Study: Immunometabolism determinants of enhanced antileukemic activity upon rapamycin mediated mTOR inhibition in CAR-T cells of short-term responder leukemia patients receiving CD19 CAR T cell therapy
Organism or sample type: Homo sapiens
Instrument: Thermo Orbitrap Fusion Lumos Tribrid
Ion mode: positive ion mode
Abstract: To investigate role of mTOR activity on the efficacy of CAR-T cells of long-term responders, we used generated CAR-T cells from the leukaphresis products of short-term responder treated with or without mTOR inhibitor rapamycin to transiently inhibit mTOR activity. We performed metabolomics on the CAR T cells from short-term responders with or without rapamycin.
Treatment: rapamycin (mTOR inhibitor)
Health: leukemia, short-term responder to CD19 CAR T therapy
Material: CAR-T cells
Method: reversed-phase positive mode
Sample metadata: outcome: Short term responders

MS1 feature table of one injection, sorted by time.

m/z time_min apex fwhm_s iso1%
416.265 15.69 1.0e6 76 -
313.274 15.69 1.0e6 3 -
295.116 15.69 9.8e5 10 -
1075.304 15.69 9.6e5 39 -
471.220 15.69 9.5e5 9 -
485.273 15.69 9.4e5 15 -
398.239 15.69 9.1e5 27 -
515.247 15.69 9.0e5 4 -
430.244 15.69 8.9e5 22 -
429.210 15.69 8.9e5 7 -
464.249 15.69 8.6e5 15 -
345.152 15.69 8.6e5 24 -
463.377 15.69 8.5e5 4 -
215.128 15.69 8.3e5 101 -
188.000 15.69 7.9e5 4 -
423.237 15.69 7.6e5 8 -
539.283 15.69 7.6e5 13 -
427.194 15.69 7.6e5 4 -
413.178 15.69 7.5e5 9 -
531.277 15.69 7.2e5 6 -
363.220 15.69 7.1e5 8 -
420.223 15.69 7.0e5 20 -
430.316 15.69 6.7e5 3 -
302.160 15.69 6.6e5 39 -
379.173 15.69 6.5e5 11 -
477.231 15.69 6.5e5 5 -
307.153 15.69 6.4e5 10 -
568.333 15.69 6.3e5 4 -
460.254 15.69 6.2e5 7 -
279.121 15.69 6.1e5 4 -
426.233 15.69 6.0e5 12 -
225.149 15.69 6.0e5 14 -
528.462 15.69 5.7e5 4 -
465.394 15.69 5.6e5 15 -
533.256 15.69 5.6e5 4 -
445.241 15.69 5.5e5 8 -
730.539 15.69 5.4e5 5 -
436.254 15.70 2.0e6 92 34
438.270 15.70 1.9e6 26 -
432.259 15.70 1.7e6 36 -
457.350 15.70 1.5e6 5 -
344.207 15.70 1.3e6 45 -
462.306 15.70 1.2e6 51 -
484.436 15.70 1.1e6 13 -
461.361 15.70 1.1e6 10 -
480.426 15.70 1.0e6 5 -
371.168 15.70 9.5e5 5 -
397.222 15.70 9.5e5 15 -
497.236 15.70 9.3e5 6 -
437.215 15.70 9.0e5 12 -
492.317 15.70 8.7e5 27 -
157.086 15.70 8.1e5 88 -
423.199 15.70 7.8e5 19 -
512.307 15.70 7.2e5 9 -
369.152 15.70 7.2e5 8 -
557.293 15.70 7.1e5 7 -
575.304 15.70 6.8e5 8 -
478.265 15.70 6.7e5 16 -
283.190 15.70 6.6e5 5 -
483.295 15.70 6.5e5 6 -
519.277 15.70 6.1e5 4 -
519.403 15.70 5.8e5 4 -
390.285 15.70 4.8e5 9 -
195.123 15.70 1.9e6 84 -
422.275 15.70 1.5e6 54 -
464.285 15.70 1.3e6 57 -
316.212 15.70 1.2e6 61 -
492.281 15.70 1.2e6 17 -
352.197 15.70 1.2e6 31 -
239.164 15.70 1.1e6 82 -
281.175 15.70 1.1e6 74 -
314.196 15.70 1.0e6 51 -
497.273 15.70 9.9e5 11 -
424.254 15.70 9.9e5 67 -
413.324 15.70 9.8e5 4 -
307.191 15.70 8.9e5 15 -
413.216 15.70 8.7e5 16 -
320.171 15.70 8.5e5 86 -
214.253 15.70 8.2e5 60 -
555.277 15.70 7.4e5 6 -
395.168 15.70 7.3e5 5 -
235.169 15.70 7.2e5 6 -
337.203 15.70 7.2e5 23 -
552.338 15.70 6.7e5 7 -
372.274 15.70 6.0e5 5 -
272.186 15.70 6.0e5 18 -
528.426 15.70 6.0e5 5 -
488.322 15.70 5.8e5 10 -
211.133 15.71 1.5e6 160 -
456.405 15.71 1.4e6 10 -
436.400 15.71 1.1e6 5 -
391.342 15.71 9.0e5 4 -
510.291 15.71 8.1e5 91 -
181.086 15.71 7.4e5 54 -
399.238 15.71 7.3e5 23 -
556.458 15.72 8.7e5 14 -
506.332 15.72 7.8e5 50 -
161.132 15.72 7.1e5 98 -
287.149 15.72 6.7e5 9 -
393.267 15.72 4.6e5 4 -
508.312 15.73 6.9e5 40 -
777.233 15.73 6.0e5 5 -
192.102 15.73 6.0e5 17 -
386.290 15.73 5.8e5 5 -
378.212 15.74 1.8e6 114 -
364.342 15.74 1.6e6 7 -
432.296 15.74 1.1e6 54 -
386.254 15.74 1.0e6 62 -
369.298 15.74 7.4e5 5 -
281.051 15.75 1.6e6 5 -
308.026 15.75 1.5e6 3 -
322.078 15.75 1.5e6 4 -
429.089 15.75 1.2e6 7 -
113.017 15.75 7.3e5 3 -
442.389 15.75 7.0e5 6 -
299.062 15.76 2.2e6 5 -
297.083 15.76 2.2e6 3 -
102.128 15.76 1.6e6 91 -
448.291 15.76 1.5e6 73 -
503.108 15.76 1.4e6 3 -
122.101 15.76 1.3e6 11 -
373.080 15.76 1.1e6 4 -
534.327 15.76 9.7e5 59 -
224.063 15.76 8.6e5 4 -
482.421 15.76 7.1e5 14 -
430.089 15.76 6.9e5 5 -
559.131 15.77 2.0e6 5 53
122.101 15.77 1.4e6 13 -
444.296 15.77 8.7e5 61 -
225.061 15.77 7.9e5 2 -
169.122 15.77 7.3e5 72 -
384.347 15.77 5.5e5 10 -
810.601 15.78 6.0e5 3 -
853.232 15.79 1.1e6 4 67
522.327 15.79 8.5e5 37 -
289.165 15.79 6.4e5 6 -
794.569 15.79 5.8e5 6 -
340.196 15.79 5.0e5 4 -
170.154 15.80 4.4e5 10 -
439.271 15.80 4.3e5 3 -
346.186 15.81 8.4e5 66 -
283.190 15.81 7.0e5 28 -
358.259 15.81 6.5e5 14 -
311.222 15.81 6.4e5 16 -
368.228 15.81 4.9e5 5 -
852.233 15.82 1.2e6 6 -
152.107 15.82 9.0e5 98 -
450.306 15.82 8.2e5 56 -
726.486 15.82 5.8e5 5 -
781.558 15.82 5.6e5 4 -
365.235 15.83 1.0e6 66 -
292.176 15.83 8.6e5 107 -
437.255 15.83 7.0e5 13 -
339.289 15.83 6.7e5 36 -
598.504 15.83 6.1e5 5 -
452.285 15.83 5.4e5 5 -
123.093 15.83 5.3e5 2 -
446.239 15.83 4.9e5 4 -
427.194 15.83 4.3e5 5 -
464.249 15.84 7.1e5 5 -
552.338 15.85 6.2e5 3 -
470.259 15.85 5.7e5 15 -
233.154 15.85 4.5e5 5 -
122.101 15.86 1.5e6 20 -
105.954 15.86 1.1e6 35 -
430.316 15.86 5.6e5 9 -
375.362 15.86 5.1e5 4 -
682.562 15.86 5.1e5 8 -
703.578 15.86 4.6e5 3 -
393.373 15.87 1.5e6 5 -
952.301 15.87 8.6e5 13 -
337.203 15.87 7.6e5 31 -
812.618 15.87 6.9e5 4 -
433.366 15.87 6.8e5 6 -
700.572 15.87 6.6e5 6 -
194.154 15.87 6.3e5 10 -
756.556 15.87 5.7e5 10 -
351.326 15.88 7.2e5 11 -
271.190 15.88 6.2e5 9 -
400.269 15.88 5.8e5 4 -
307.153 15.88 5.1e5 5 -
363.220 15.89 6.0e5 22 -
335.222 15.89 5.6e5 7 -
279.195 15.89 5.2e5 4 -
416.301 15.89 5.2e5 8 -
153.055 15.89 5.1e5 6 -
135.117 15.90 1.0e6 127 -
444.405 15.90 1.0e6 13 -
340.357 15.90 6.1e5 3 -
137.132 15.90 6.0e5 8 -
151.148 15.90 5.6e5 7 -
123.093 15.90 5.2e5 2 -
111.044 15.90 5.0e5 4 -
629.194 15.90 4.6e5 3 -
503.408 15.90 4.0e5 8 -
929.267 15.91 1.1e6 13 -
405.267 15.91 7.4e5 21 -
339.216 15.91 6.4e5 9 -
155.070 15.91 4.2e5 7 -
374.290 15.92 8.1e5 5 -
122.091 15.92 7.7e5 4 -
700.374 15.92 7.0e5 3 -
154.086 15.92 6.3e5 13 -
171.149 15.92 5.5e5 9 -
350.217 15.93 2.0e6 67 -
286.201 15.93 7.8e5 30 -
427.397 15.93 6.6e5 4 -
407.352 15.93 5.5e5 7 -
313.201 15.93 5.3e5 9 -
284.186 15.93 5.2e5 6 -
386.291 15.93 4.2e5 4 -
391.357 15.93 8.4e5 19 -
179.143 15.93 7.0e5 28 -
368.228 15.93 4.9e5 3 -
330.228 15.94 1.5e6 56 -
123.117 15.94 1.4e6 158 -
293.175 15.94 8.9e5 6 -
1223.341 15.94 7.2e5 3 -
158.154 15.94 5.5e5 14 -
423.276 15.94 4.5e5 4 -
504.318 15.95 8.5e5 36 -
454.426 15.95 7.7e5 11 -
449.399 15.95 6.6e5 15 -
514.410 15.95 5.3e5 7 -
524.306 15.95 5.0e5 4 -
126.103 15.96 2.1e6 4 -
112.087 15.96 1.5e6 6 -
954.300 15.96 7.9e5 13 -
477.467 15.96 6.4e5 5 -
417.373 15.96 6.0e5 5 -
407.245 15.96 5.5e5 4 -
499.289 15.96 5.5e5 9 -
299.062 15.96 4.9e5 4 -
304.212 15.97 1.1e6 71 -
453.395 15.97 1.0e6 7 -
328.212 15.97 8.6e5 36 -
498.452 15.97 8.3e5 19 -
430.280 15.97 8.2e5 60 -
496.312 15.97 6.7e5 17 -
524.467 15.97 5.8e5 3 -
248.170 15.97 4.3e5 6 -
288.181 15.98 1.6e6 94 -
378.249 15.98 1.4e6 61 -
402.249 15.98 1.4e6 76 -
122.103 15.98 1.1e6 8 -
427.269 15.98 8.5e5 48 -
315.180 15.98 8.4e5 32 -
435.383 15.98 7.5e5 6 -
475.377 15.98 7.5e5 7 -
366.212 15.98 7.4e5 23 -
194.118 15.98 6.3e5 14 -
347.225 15.98 5.7e5 33 -
511.251 15.98 5.6e5 10 -
528.462 15.98 5.0e5 13 -
346.259 15.98 4.4e5 5 -
374.254 15.99 1.6e6 53 -
344.243 15.99 1.1e6 35 -
953.301 15.99 9.2e5 13 -
748.528 15.99 8.6e5 33 -
329.196 15.99 7.3e5 41 -
342.228 15.99 7.1e5 20 -
529.263 15.99 6.7e5 10 -
468.280 15.99 6.2e5 4 -
372.274 15.99 6.0e5 26 -
531.278 15.99 5.7e5 10 -
439.194 15.99 5.4e5 5 -
342.300 15.99 4.9e5 4 -
217.105 16.00 1.2e6 25 -
474.306 16.00 7.6e5 33 -
437.215 16.00 7.6e5 12 -
417.210 16.00 7.3e5 10 -
416.228 16.00 7.1e5 25 -
391.250 16.00 5.6e5 4 -
555.315 16.00 5.6e5 6 -
488.286 16.00 5.5e5 14 -
365.157 16.00 5.4e5 6 -
334.223 16.01 2.2e6 60 -
392.264 16.01 2.2e6 55 -
388.233 16.01 1.4e6 63 -
213.112 16.01 8.8e5 148 -
467.301 16.01 5.8e5 8 -
495.257 16.01 5.4e5 6 -
526.431 16.01 4.9e5 5 -
388.269 16.02 1.2e6 48 -
766.538 16.02 1.1e6 47 -
336.238 16.02 8.9e5 49 -
149.096 16.02 8.8e5 63 -
853.232 16.02 6.4e5 3 -
377.236 16.02 6.4e5 10 -
515.283 16.02 6.2e5 10 -
523.289 16.02 6.0e5 5 -
429.210 16.02 4.6e5 4 -
178.288 16.03 1.1e6 7 -
290.197 16.03 1.1e6 50 -
362.254 16.03 7.8e5 57 -
492.317 16.03 7.7e5 21 -
539.284 16.03 5.8e5 14 -
137.132 16.03 4.8e5 5 -
654.332 16.04 1.7e6 3 40
637.306 16.04 1.5e6 3 -
241.144 16.04 1.3e6 121 -
358.223 16.04 1.3e6 55 -
307.190 16.04 8.2e5 36 -
338.342 16.04 8.1e5 3 -
248.170 16.04 6.8e5 15 -
299.186 16.04 6.5e5 18 -
571.309 16.04 4.8e5 12 -
325.201 16.05 1.7e6 123 -
113.060 16.05 1.4e6 114 -
332.243 16.05 8.8e5 57 -
518.334 16.05 7.6e5 22 -
420.223 16.05 5.7e5 14 -
450.379 16.06 1.8e6 4 40
473.281 16.06 1.6e6 5 -
300.181 16.06 1.3e6 53 -
269.175 16.06 1.2e6 104 -
341.305 16.06 1.2e6 5 -
151.112 16.06 1.1e6 138 -
372.238 16.06 8.5e5 25 -
213.148 16.06 8.0e5 28 -
514.447 16.06 6.8e5 9 -
488.322 16.06 6.5e5 7 -
376.269 16.06 6.5e5 28 -
279.196 16.06 6.5e5 8 -
525.305 16.06 5.2e5 7 -
416.301 16.06 5.1e5 8 -
158.154 16.06 4.9e5 6 -
223.169 16.07 7.3e5 47 -
279.232 16.07 6.6e5 33 -
740.523 16.07 6.6e5 27 -
272.186 16.07 6.3e5 12 -
444.260 16.07 6.3e5 7 -
503.408 16.07 5.6e5 6 -
485.236 16.07 5.0e5 12 -
532.312 16.07 5.0e5 9 -
153.055 16.07 4.6e5 9 -
151.148 16.07 4.6e5 11 -
536.307 16.07 4.5e5 8 -
360.238 16.08 2.0e6 68 -
322.186 16.08 1.7e6 79 -
122.101 16.08 1.1e6 17 -
332.170 16.08 1.1e6 63 -
784.579 16.08 7.9e5 9 -
203.220 16.08 6.8e5 11 -
319.195 16.08 6.7e5 28 -
446.311 16.08 6.6e5 45 -
300.253 16.08 6.4e5 4 -
464.249 16.08 6.3e5 6 -
390.285 16.08 4.9e5 6 -
552.338 16.08 4.8e5 7 -
253.143 16.09 1.5e6 96 -
330.191 16.09 1.1e6 73 -
506.296 16.09 9.1e5 78 -
383.243 16.09 9.0e5 98 -
327.217 16.09 7.4e5 31 -
437.255 16.09 5.8e5 9 -
197.154 16.09 5.1e5 6 -
149.132 16.10 8.0e5 21 -
161.096 16.10 6.4e5 16 -
550.322 16.10 6.2e5 28 -
445.241 16.10 6.1e5 14 -
400.270 16.10 5.4e5 9 -
145.101 16.10 5.3e5 4 -
250.144 16.10 4.9e5 9 -
253.180 16.11 1.1e6 74 -
278.160 16.11 1.1e6 77 -
528.499 16.11 7.1e5 12 -
235.169 16.11 7.0e5 21 -
393.266 16.11 5.8e5 16 -
477.393 16.11 5.8e5 8 -
200.237 16.11 5.6e5 9 -
379.321 16.11 5.4e5 4 -
612.520 16.11 4.9e5 6 -
306.191 16.12 2.1e6 83 -
348.238 16.12 2.0e6 56 -
421.368 16.12 1.5e6 13 -
366.249 16.12 1.2e6 54 -
409.184 16.12 1.1e6 7 -
125.096 16.12 1.0e6 135 -
309.206 16.12 9.9e5 60 -
542.478 16.12 9.8e5 32 -
610.184 16.12 9.5e5 10 -
262.165 16.12 9.3e5 65 -
510.488 16.12 8.9e5 15 -
286.165 16.12 8.3e5 90 -
703.214 16.12 7.4e5 10 -
167.070 16.12 7.0e5 15 -
171.149 16.12 6.9e5 10 -
237.111 16.12 5.1e5 5 -
555.277 16.12 5.0e5 4 -
471.105 16.13 1.2e6 5 -
151.087 16.13 1.1e6 77 -
316.176 16.13 1.1e6 70 -
369.152 16.13 6.1e5 4 -
768.552 16.13 5.3e5 7 -
137.132 16.13 4.9e5 5 -
349.201 16.13 4.5e5 5 -
237.149 16.14 1.4e6 138 -
122.101 16.14 1.4e6 16 -
508.311 16.14 8.6e5 16 -
